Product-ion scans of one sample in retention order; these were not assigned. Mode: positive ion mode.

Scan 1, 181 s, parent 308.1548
95.087 679
105.051 466
123.079 560
125.057 466
133.024 480
143.040 466
147.082 919
147.120 666
149.098 720
169.098 466
222.102 520
227.065 839
231.133 480
245.087 480
249.137 506
289.143 999
291.139 746
308.158 720

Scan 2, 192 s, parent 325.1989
97.065 113
107.084 111
119.090 72
135.081 93
137.057 142
139.073 107
141.088 84
145.019 99
157.014 78
181.049 142
196.125 76
205.123 152
237.027 88
281.119 101
281.894 95
305.124 74
323.135 86
325.198 999

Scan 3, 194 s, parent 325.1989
77.036 60
105.071 140
110.060 60
116.061 60
122.036 90
133.063 59
137.061 75
141.071 65
146.074 62
147.081 72
181.048 126
181.129 62
182.122 60
188.050 62
189.004 75
221.189 62
323.179 124
325.198 999

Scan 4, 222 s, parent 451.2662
153.105 47
157.043 56
161.062 80
162.062 57
163.076 56
191.102 71
209.118 57
245.135 60
251.133 57
335.143 75
335.183 93
391.206 72
393.228 91
433.255 86
435.281 60
449.162 51
449.252 253
451.266 999

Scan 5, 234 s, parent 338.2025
91.060 424
95.051 343
121.065 333
130.080 343
157.091 353
164.076 414
174.117 343
175.114 474
204.046 323
207.067 333
219.068 373
250.155 333
261.155 353
265.041 353
272.166 343
275.141 383
319.185 505
338.203 999

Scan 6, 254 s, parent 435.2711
105.069 107
125.095 145
126.099 109
149.060 124
165.058 117
167.068 157
181.088 152
195.095 150
208.075 137
231.138 195
277.176 119
333.169 147
377.226 279
415.217 119
417.255 112
420.242 119
433.256 875
435.268 999

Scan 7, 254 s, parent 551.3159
123.042 166
135.080 145
139.072 153
184.074 148
189.116 240
207.100 200
247.165 148
251.121 295
295.145 163
335.183 366
363.205 192
377.190 163
435.243 148
493.243 169
493.274 140
549.301 459
549.370 171
551.319 999

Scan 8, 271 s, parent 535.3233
111.082 113
149.097 120
205.077 117
261.184 134
271.150 108
289.151 140
333.201 136
335.184 150
336.182 196
359.216 115
377.206 120
379.209 140
391.210 154
417.217 108
476.268 113
477.285 299
533.305 534
535.324 999

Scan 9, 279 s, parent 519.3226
97.064 119
109.105 140
123.082 102
125.098 136
135.080 106
227.127 119
241.144 119
245.137 148
247.095 134
253.145 108
331.187 104
331.212 123
359.202 108
417.255 102
503.329 157
517.281 210
517.310 375
519.326 999

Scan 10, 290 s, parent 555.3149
121.101 104
125.098 161
173.132 129
174.133 102
175.149 133
184.072 125
189.114 118
221.150 100
227.130 171
245.137 235
251.176 106
303.197 100
367.208 148
381.221 180
395.198 231
397.216 116
409.217 135
555.313 999

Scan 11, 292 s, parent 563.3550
97.103 89
107.087 91
109.100 92
125.098 146
133.100 91
137.098 83
167.109 121
173.132 79
203.139 76
249.110 113
291.186 100
306.181 81
337.201 84
405.224 87
407.215 117
422.251 79
561.343 524
563.355 999

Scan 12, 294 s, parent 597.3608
105.069 78
109.066 83
119.086 92
147.118 88
163.113 135
171.098 104
179.105 110
223.132 83
311.186 79
363.210 91
379.214 84
409.185 211
423.200 128
424.204 81
437.217 92
594.331 161
595.335 209
597.358 999

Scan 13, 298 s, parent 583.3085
149.096 116
197.049 89
209.118 95
211.091 151
227.127 271
257.116 124
258.053 97
267.151 106
295.154 110
317.175 97
395.200 155
409.218 102
423.195 106
437.217 122
545.306 93
580.355 95
581.322 232
583.309 999

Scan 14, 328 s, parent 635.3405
125.094 61
171.101 61
189.114 53
211.094 52
227.127 114
228.131 49
249.073 52
249.110 253
250.115 85
409.220 150
410.218 56
411.238 86
447.236 174
448.239 73
475.234 108
597.292 56
633.358 124
635.340 999

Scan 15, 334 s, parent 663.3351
97.099 57
125.096 71
149.096 60
163.114 47
167.068 48
167.110 46
184.075 105
189.110 88
209.113 48
211.093 50
227.130 122
249.109 231
295.161 47
437.211 83
475.230 217
476.226 51
661.395 156
663.334 999

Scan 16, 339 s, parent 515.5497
109.104 30
119.049 33
121.100 44
123.079 49
145.106 44
161.087 34
167.105 33
177.131 44
184.073 64
193.122 63
240.264 48
245.156 45
258.279 999
259.281 281
317.171 36
356.274 39
373.188 33
513.323 54

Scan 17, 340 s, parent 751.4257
125.099 81
155.125 79
172.136 76
191.105 76
199.078 86
227.129 234
245.139 107
258.272 89
333.169 83
335.188 91
351.215 117
365.189 88
423.203 156
521.343 74
563.314 108
577.333 146
749.427 241
751.422 999

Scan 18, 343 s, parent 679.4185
125.098 70
171.098 55
175.112 55
184.074 137
189.110 75
211.094 73
227.127 86
229.156 55
231.179 88
243.137 66
249.109 100
299.144 69
369.223 106
451.230 65
477.274 59
491.316 88
677.352 549
679.417 999

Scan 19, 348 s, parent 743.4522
125.096 309
171.101 227
189.113 279
227.127 999
228.133 218
245.136 214
275.198 169
293.210 181
381.229 138
397.220 370
399.235 371
415.232 460
416.234 127
437.254 145
539.324 150
589.333 127
740.406 133
741.396 153

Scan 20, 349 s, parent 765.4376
153.087 51
184.069 51
211.093 54
211.130 48
227.126 110
251.167 48
258.277 76
351.211 87
401.219 47
407.205 47
419.203 47
437.211 157
438.214 48
449.254 48
577.333 252
579.345 94
763.422 232
765.439 999

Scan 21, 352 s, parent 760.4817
125.098 114
133.102 120
153.092 173
171.103 110
184.074 108
189.112 334
207.099 108
227.128 999
275.200 110
293.213 108
397.224 188
415.230 375
416.237 112
419.240 106
455.233 110
487.230 108
519.321 116
555.346 114

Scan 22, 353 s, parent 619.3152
189.116 217
227.126 394
289.947 172
311.951 136
331.950 217
393.970 313
397.221 191
402.237 146
415.972 299
455.989 201
457.978 184
475.994 394
477.989 564
540.008 698
558.017 191
563.315 194
617.368 220
619.309 999

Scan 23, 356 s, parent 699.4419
147.118 70
151.111 94
169.126 59
207.138 97
211.095 102
219.134 60
227.127 162
241.152 63
279.165 64
415.222 62
509.325 61
511.339 60
605.422 271
606.429 87
696.430 69
697.335 103
697.429 262
699.442 999

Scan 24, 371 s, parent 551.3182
131.088 142
145.099 111
153.091 129
165.086 134
171.095 108
179.113 106
193.122 270
204.086 113
209.078 118
227.129 121
241.203 106
263.163 108
291.195 162
310.150 106
363.221 108
391.208 185
549.334 242
551.316 999

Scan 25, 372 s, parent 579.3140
137.057 100
173.129 120
189.163 139
209.078 552
217.162 150
261.145 109
263.156 93
301.138 125
337.195 93
369.234 104
371.240 95
391.208 268
393.224 225
394.223 98
435.196 136
576.320 164
577.329 404
579.313 999

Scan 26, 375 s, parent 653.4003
125.095 87
149.098 79
161.130 93
181.117 70
184.077 186
227.130 131
239.130 70
353.231 102
369.227 70
399.238 72
399.277 79
421.253 104
449.304 75
575.407 107
609.359 304
610.361 107
651.401 124
653.403 999

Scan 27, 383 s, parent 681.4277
107.090 135
147.082 94
147.118 106
177.123 94
184.073 145
227.130 143
245.134 92
373.236 88
379.214 118
491.321 108
520.354 94
637.357 130
639.427 86
678.413 112
678.458 151
679.340 94
679.413 369
681.430 999

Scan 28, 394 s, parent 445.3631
109.064 20
171.116 25
189.163 30
195.125 20
199.154 26
369.289 28
443.255 32
443.333 999

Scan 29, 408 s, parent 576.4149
110.104 45
131.085 74
161.119 71
167.114 57
195.139 49
245.141 56
255.220 43
277.171 54
305.169 57
313.274 79
339.252 52
367.283 47
371.238 52
395.361 78
413.374 80
573.373 50
573.742 45
576.415 999

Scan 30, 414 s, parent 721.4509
111.047 114
125.099 185
163.113 108
181.078 122
184.075 106
189.114 128
205.125 112
211.099 108
227.131 158
303.195 99
403.232 118
423.216 114
437.216 104
703.450 99
717.446 108
718.423 164
719.433 568
721.450 999

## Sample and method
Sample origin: Homo sapiens
Instrument: maXis
Preparation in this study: Skin sampled with 50% ethanol-soaked cotton swabs, extracted with 100% methanol, internal standards sulfamethizole and sulfachloropyridazine; reverse-phase C18 LC-MS, ESI positive, maXis Impact HD.
Clinical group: transplant recipients, chronic illness
Extract: methanol 100%
Side: Left
Treatment: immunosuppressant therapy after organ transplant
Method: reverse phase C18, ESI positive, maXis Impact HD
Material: face skin swab
Time: lab visit
Study: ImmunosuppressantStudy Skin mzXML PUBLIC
